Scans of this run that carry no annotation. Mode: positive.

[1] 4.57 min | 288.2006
strong (>30%): 288.197
medium (5-30%): 159.068 186.090 162.055 286.183 172.076 175.063
weak (<5%): 158.060 160.073 270.185 200.101 173.079 176.069 188.072 228.137 146.064 130.062 214.117

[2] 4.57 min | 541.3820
strong (>30%): 270.187 272.201
medium (5-30%): 271.188 273.205

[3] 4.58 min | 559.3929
strong (>30%): 270.185 288.196 272.203
medium (5-30%): 273.202 271.189 289.199 284.206 285.205 292.165
weak (<5%): 274.207

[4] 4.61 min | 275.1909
strong (>30%): 273.206 272.202
medium (5-30%): 159.069 160.072 172.076 173.081 175.063
weak (<5%): 275.188

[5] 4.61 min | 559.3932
strong (>30%): 272.202 288.197
medium (5-30%): 270.184 273.205 289.200

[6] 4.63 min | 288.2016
strong (>30%): 288.198 159.069
medium (5-30%): 186.091 172.076 162.054 158.059 175.062 160.071 286.181
weak (<5%): 270.186 146.061 176.070 173.082 187.092 188.071 214.124

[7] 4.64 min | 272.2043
strong (>30%): 272.201
medium (5-30%): 159.068 270.185 184.076 172.075 185.081 175.061
weak (<5%): 160.072 173.081 198.092 188.069 146.059 168.078 120.041

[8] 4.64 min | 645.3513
strong (>30%): 353.229 645.349 475.207 354.229 315.108
medium (5-30%): 183.094 476.216 333.111 499.283 187.059 500.285 329.162 292.953 258.129 215.074 171.141 288.194 367.094

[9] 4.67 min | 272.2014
strong (>30%): 272.200 159.067
medium (5-30%): 184.075 270.184 172.075 185.081 186.060 175.063
weak (<5%): 160.072 188.069 158.060 173.084 147.066 168.078 202.087 198.090 146.058 176.067

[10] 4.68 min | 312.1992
strong (>30%): 184.074 185.080 159.065
medium (5-30%): 196.077 312.196 170.061 172.075 158.057 173.081 224.112 162.054 176.054 198.090 210.089 183.074 238.113 175.072 225.106

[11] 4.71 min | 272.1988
strong (>30%): 272.197 159.067 184.076
medium (5-30%): 270.185 186.061 185.081 172.076 175.062 160.072 188.070 173.079
weak (<5%): 168.081 146.060 198.090 202.085 147.066 130.068 187.070

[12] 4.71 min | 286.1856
strong (>30%): 286.185 175.062 284.200 159.068 186.059 188.069
medium (5-30%): 184.077 174.055 146.060 172.074 176.068 147.067 185.082 160.072 158.059 199.096 200.070 198.093

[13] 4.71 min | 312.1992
strong (>30%): 184.075 159.067 172.075 196.075 162.052 185.080 199.099
medium (5-30%): 312.196 158.061 198.089 146.060 175.069 296.199 186.086 160.074 197.085 188.070 230.122

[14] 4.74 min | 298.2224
strong (>30%): 298.219 172.076 159.069
medium (5-30%): 173.082 160.073 186.090 296.201
weak (<5%): 158.060 184.075 198.090

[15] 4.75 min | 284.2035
strong (>30%): 284.201 175.062 146.060 184.075 186.055 188.071 174.055
medium (5-30%): 185.082 159.066 172.074 147.066 189.076 200.071 176.070 173.082 168.076 214.079 202.086

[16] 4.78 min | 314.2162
strong (>30%): 314.212 159.067 172.075
medium (5-30%): 184.075 296.200 158.059 162.056 160.074 188.069 175.063 185.083 198.089 176.068 210.093 212.103 216.100 174.056 173.080

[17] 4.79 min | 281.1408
strong (>30%): 184.075 185.083 159.068
medium (5-30%): 172.077 183.075 168.087 184.198 198.095 157.044 214.122 146.060 203.048 174.056 186.097 116.054 193.083 224.103 240.144

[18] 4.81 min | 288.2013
strong (>30%): 288.199 175.064
medium (5-30%): 188.071 286.214
weak (<5%): 147.068 146.060 176.067 189.077

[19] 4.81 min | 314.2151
strong (>30%): 314.212 159.067 184.074 172.076
medium (5-30%): 158.060 175.061 196.073 198.091 162.057 185.081 160.074 186.091 296.201 174.050 312.199 188.073 216.105 173.077

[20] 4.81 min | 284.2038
strong (>30%): 284.201 184.075
medium (5-30%): 159.068 185.081 172.074 175.061 198.090 186.077
weak (<5%): 146.060 188.073 160.073 173.083 168.079 200.102 147.064 199.095 183.071 176.067

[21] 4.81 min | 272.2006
strong (>30%): 272.199 270.186
medium (5-30%): 172.076 159.068 184.075 185.083 175.062 186.057 173.082 188.068
weak (<5%): 198.097 168.081 160.071 174.056 147.067 200.100 213.066

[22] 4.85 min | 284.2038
strong (>30%): 284.201 184.075 159.067 175.061 172.075
medium (5-30%): 185.082 198.089 146.061 188.070 199.099 186.066 147.065 168.080 160.075
weak (<5%): 173.082 200.077 187.084 182.093

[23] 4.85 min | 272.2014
strong (>30%): 272.200
medium (5-30%): 184.076 172.075 159.069 270.186 175.062 185.084 186.081 160.073
weak (<5%): 199.090 120.046 173.076 214.122 147.063 168.084 198.094 176.063 255.943

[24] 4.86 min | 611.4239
strong (>30%): 298.218 314.212 296.201 299.218
medium (5-30%): 315.217 288.200 214.196 172.077 308.068 240.164 184.077 188.085 322.086 475.094 159.063 255.158 162.060 225.824

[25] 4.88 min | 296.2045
strong (>30%): 296.201 159.067 172.075 210.091
medium (5-30%): 183.066 196.076 211.099 184.074 198.092 224.108 185.083 197.082 173.083 160.071
weak (<5%): 145.050 212.109 186.090 158.062

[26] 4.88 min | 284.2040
strong (>30%): 284.202 186.057 184.075 175.062 159.069
medium (5-30%): 185.083 172.075 188.070 198.091 146.063
weak (<5%): 202.088 168.081 173.083 147.067 174.058 200.073 160.076 189.077

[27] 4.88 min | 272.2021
strong (>30%): 272.201 184.077 270.185 159.068
medium (5-30%): 185.083 172.079 175.063 186.086
weak (<5%): 187.055 173.081 160.077 169.130 145.053 182.085 198.093 196.088 146.055 199.090

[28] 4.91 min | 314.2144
strong (>30%): 314.211 198.089 184.074
medium (5-30%): 159.068 172.074 183.065 240.135 158.057 146.061 296.196 174.058 185.081 199.097 175.064 254.151 176.071 188.070 268.174

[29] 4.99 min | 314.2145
strong (>30%): 314.212
medium (5-30%): 175.063 312.225 172.075 184.075 198.096 159.069 146.058 186.090 188.071 158.058 174.059 162.054 183.066 173.081 160.073 156.079 199.093

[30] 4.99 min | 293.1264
strong (>30%): 210.088 197.080 290.203 177.054 184.068 221.117
medium (5-30%): 172.077 71.013 291.207 175.117 159.063 175.058 224.104 235.172 196.081

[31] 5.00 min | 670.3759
strong (>30%): 315.101 381.264 171.138 503.244 286.183 211.136
medium (5-30%): 537.222 153.123 527.318 245.038 561.293 391.170 333.106 469.084 543.284 130.055 85.025 527.431

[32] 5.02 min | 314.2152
strong (>30%): 314.213 312.233
medium (5-30%): 198.091 175.064 159.068 172.075 184.076 188.069 174.056 146.060 185.081 160.073 173.085
weak (<5%): 176.069 202.088 183.070 186.081 200.101

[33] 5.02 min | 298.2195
strong (>30%): 298.218 159.068
medium (5-30%): 184.076 296.200 172.076 183.067 198.094 185.086 210.091 196.077 186.092 199.099
weak (<5%): 175.058 160.070 173.081 212.102 188.073 187.096

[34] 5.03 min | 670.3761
strong (>30%): 381.260 315.110 171.136 286.190
medium (5-30%): 527.320 153.126 503.246 245.033 169.044 561.294 543.273 147.064 305.125 85.025 287.120 333.150 357.173 171.013

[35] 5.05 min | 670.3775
strong (>30%): 381.261 315.108 503.248 286.182 527.315
medium (5-30%): 391.160 211.129 227.091 153.052 153.127 561.288 185.012 169.047 171.133 263.045 191.025 185.090 189.153

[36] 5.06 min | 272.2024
strong (>30%): 272.200 184.077
medium (5-30%): 270.185 159.070 172.076 175.058 198.087 185.082 161.071 160.070 171.062 168.076
weak (<5%): 158.056 188.064 173.077 202.096 145.053 186.045

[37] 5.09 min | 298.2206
strong (>30%): 298.218 184.076
medium (5-30%): 185.082 159.067 172.075 186.090
weak (<5%): 198.092 168.080 173.081 160.074

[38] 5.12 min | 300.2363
strong (>30%): 300.234 298.218
medium (5-30%): 159.069 172.076 184.076 185.083
weak (<5%): 186.091 160.073 173.081 168.081

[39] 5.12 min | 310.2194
strong (>30%): 310.218
medium (5-30%): 159.067 184.074 172.078 198.091 186.087 175.064 185.086 210.093 183.067 146.059 188.071 224.110 214.122
weak (<5%): 211.099 174.058 241.142 154.065

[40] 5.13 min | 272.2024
strong (>30%): 272.200 270.186 159.068
medium (5-30%): 185.081 184.075 172.075
weak (<5%): 186.077 175.063 190.083 160.076 168.081 231.230 146.063 171.066 173.082 158.068 270.311 155.117

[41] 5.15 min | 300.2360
strong (>30%): 300.233 298.218 184.076
medium (5-30%): 159.068 172.077 185.083 186.089
weak (<5%): 173.081 168.082 160.072 198.091

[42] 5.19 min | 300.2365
strong (>30%): 300.233
medium (5-30%): 159.069 298.217 172.076 184.076
weak (<5%): 185.083 186.089 173.081 160.073 198.092

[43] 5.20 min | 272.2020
strong (>30%): 272.201
medium (5-30%): 159.069 184.076 270.186 172.077 185.087 175.056 173.083
weak (<5%): 160.075 147.063 168.079 186.084 200.073 170.093 242.114 188.068 206.057 201.082

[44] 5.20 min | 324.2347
strong (>30%): 324.232 184.076 198.090
medium (5-30%): 190.032 199.099 160.072 200.102 180.060 159.066 225.122 183.063 224.106
weak (<5%): 82.063 210.093 146.025 145.053 168.079 157.076

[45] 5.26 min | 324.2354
strong (>30%): 324.232 172.076 198.092 184.076
medium (5-30%): 159.068 199.097 185.082 186.090 173.084 160.073 183.068 200.109
weak (<5%): 182.095 214.119 168.080 210.091 190.033 196.076

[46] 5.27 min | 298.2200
strong (>30%): 298.216 159.068 172.077 184.076
medium (5-30%): 185.079 173.082 175.058 198.087 215.130 253.075 225.116 132.047 269.109 296.199 160.066 168.082 186.078 201.109

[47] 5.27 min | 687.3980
strong (>30%): 353.226 687.391 309.171 315.102 354.232
medium (5-30%): 395.275 288.195 541.338 355.242 683.426 517.267 504.260 149.018 221.743 684.423 245.028 166.052 311.175

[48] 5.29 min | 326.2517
strong (>30%): 326.250 172.076
medium (5-30%): 324.234 159.068 184.075 198.092 173.082 186.091
weak (<5%): 185.083 160.073 199.094 200.105 183.069

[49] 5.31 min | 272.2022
strong (>30%): 272.200 159.068 270.187
medium (5-30%): 184.075 172.072 185.082 160.074
weak (<5%): 173.082 194.112 202.078 198.093 187.099 132.084 168.079 174.081 176.071 183.066 188.066

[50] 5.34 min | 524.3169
strong (>30%): 381.260 357.183 153.128 211.131
medium (5-30%): 263.115 409.181 209.086 305.132 313.133 154.134 169.047 187.058 319.138 358.190 433.243 299.129 191.025 128.982

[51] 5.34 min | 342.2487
strong (>30%): 342.244 159.068
medium (5-30%): 172.075 324.235 175.062 158.062 184.075 200.106 173.083 186.091 325.233 199.103 160.070 162.052
weak (<5%): 254.147 176.069 255.161 244.134

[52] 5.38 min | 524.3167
strong (>30%): 381.260 357.190 211.132
medium (5-30%): 153.128 245.102 171.139 221.108 305.132 391.166 287.111 415.232 160.999 85.027 154.139 358.194 263.112 245.033 189.153

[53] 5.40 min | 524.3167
strong (>30%): 211.133 357.187 381.262 305.129
medium (5-30%): 171.136 263.038 335.130 153.126 187.073 227.091 245.103 391.157 433.244 85.026 263.117 228.100 245.031 169.053

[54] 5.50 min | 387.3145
strong (>30%): 163.149 181.160 153.129
medium (5-30%): 107.085 93.068 135.115 83.083 97.064 69.067 182.162 385.291 324.321 171.139 325.331 217.183 81.069 121.102 143.888

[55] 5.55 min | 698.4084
strong (>30%): 315.103 409.283 555.344
medium (5-30%): 171.067 221.032 263.046 129.055 181.160 281.119 317.127 391.153 333.110 547.233 410.300 503.243 203.019 271.131 531.264

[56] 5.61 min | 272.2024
strong (>30%): 272.200 270.185 159.064
medium (5-30%): 184.075 172.074 185.084 186.087 175.062 160.074
weak (<5%): 199.093 170.064 168.082 173.082 258.150 84.958 146.060 187.098 198.091

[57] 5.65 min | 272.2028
strong (>30%): 272.199 172.077 270.188 159.068
medium (5-30%): 185.083 158.054 184.073 198.093 188.071 175.060 173.080 147.071 146.051 116.061 244.171 130.067 160.078 178.056

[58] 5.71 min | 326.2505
strong (>30%): 326.249 184.075
medium (5-30%): 185.082 159.067 172.073 186.089
weak (<5%): 120.041 190.033 173.084 158.068 160.073 203.021 199.099 144.049 242.157 198.081 191.041 81.067

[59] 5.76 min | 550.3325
strong (>30%): 407.274 357.188 211.130
medium (5-30%): 153.128 409.167 441.264 221.108 203.023 263.118 271.120 102.069 115.074 331.138 410.166 317.121 349.148 71.045 263.040

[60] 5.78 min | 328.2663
strong (>30%): 328.263
medium (5-30%): 326.252 159.067 172.078 184.077
weak (<5%): 185.077 190.031 173.077 228.129 242.114 213.125 171.075 187.129 222.009 241.143 115.958 168.087 200.093

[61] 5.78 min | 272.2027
strong (>30%): 272.200 270.185
medium (5-30%): 184.077 159.066 185.082 175.062 173.079 172.075 160.078 188.068 147.063 236.082
weak (<5%): 187.099 170.992 186.034 168.087 181.157 186.095

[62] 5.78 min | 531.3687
strong (>30%): 153.125 179.144 171.141 161.133 155.144
medium (5-30%): 137.134 109.102 156.147 180.146 93.065 197.157 107.085 83.077 190.136 306.080 81.067 189.144 241.103

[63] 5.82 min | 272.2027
strong (>30%): 272.201 270.189
medium (5-30%): 185.082 159.069 173.082 184.075 172.081 117.058 175.058 177.045 188.076 146.060
weak (<5%): 127.085 171.100 155.006 161.047 183.075 176.063

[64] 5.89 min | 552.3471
strong (>30%): 409.292 211.131 357.186
medium (5-30%): 181.163 153.124 171.135 183.006 85.026 239.164 443.267 221.098 187.056 550.616 273.140 413.218 385.223 163.147 203.021

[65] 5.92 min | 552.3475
strong (>30%): 409.290 357.189
medium (5-30%): 211.133 171.139 410.284 385.227 203.023 443.267 273.134 181.157 199.170 153.129 245.107 317.124 305.128 268.169 139.142 444.255

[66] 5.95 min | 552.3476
strong (>30%): 409.291 357.190 211.132
medium (5-30%): 385.218 239.156 181.164 153.127 401.256 97.102 255.122 199.166 184.068 163.145 410.287 187.055 377.177 409.172 313.113

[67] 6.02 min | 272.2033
strong (>30%): 270.187 159.068 172.075 184.075 185.084
medium (5-30%): 175.069 186.092 182.093 160.073 168.079 173.077 117.058 116.047 83.082 189.077 174.098 188.076 198.102

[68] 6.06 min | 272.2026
strong (>30%): 272.199 270.187 159.068 184.075 172.075
medium (5-30%): 185.084 130.062 158.062 170.059 137.052 175.067 185.949 105.033 214.141 176.071 198.084 120.043 186.068

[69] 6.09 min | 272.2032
strong (>30%): 272.199 270.185 159.067 172.074
medium (5-30%): 184.074 185.080 175.063 168.081 186.090 173.076 188.074 160.073 171.060
weak (<5%): 229.170 200.102 169.055 158.076 174.077

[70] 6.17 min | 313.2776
strong (>30%): 175.057 296.334 176.067
medium (5-30%): 146.060 144.041 159.064 210.111 223.112 268.096 297.333 172.079 230.126 284.162 120.049 190.083 311.186 158.060 298.103

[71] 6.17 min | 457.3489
strong (>30%): 166.076 366.691 239.236 256.065 286.179 331.215 272.181 209.133 157.052 341.225 342.038 266.179 169.129 313.203 369.210

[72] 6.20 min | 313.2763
strong (>30%): 296.330 175.057 188.072 72.075 174.051 243.173 187.090 160.070
medium (5-30%): 181.114 159.063 192.066 275.187 198.092 297.344 207.064 297.158 202.082 156.079

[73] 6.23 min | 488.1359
strong (>30%): 211.087 100.021 237.104
medium (5-30%): 265.121 236.092 310.100 212.090 277.041 195.089 266.127 223.089 277.121 486.344 209.115 105.072 182.085 224.018 239.108

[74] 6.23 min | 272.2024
strong (>30%): 272.201 159.066 270.185 184.075 172.075
medium (5-30%): 185.083 258.181 160.072 173.078 188.068 168.085 189.083 235.260
weak (<5%): 148.078 175.065 187.099 226.131 198.089

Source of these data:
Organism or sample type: Pseudomonas aeruginosa
Acquired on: microTOF LC
Study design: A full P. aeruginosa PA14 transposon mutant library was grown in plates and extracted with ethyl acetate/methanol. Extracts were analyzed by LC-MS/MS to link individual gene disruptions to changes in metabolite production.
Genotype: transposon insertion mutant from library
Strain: PA14
Extract: ethyl acetate/methanol
Title: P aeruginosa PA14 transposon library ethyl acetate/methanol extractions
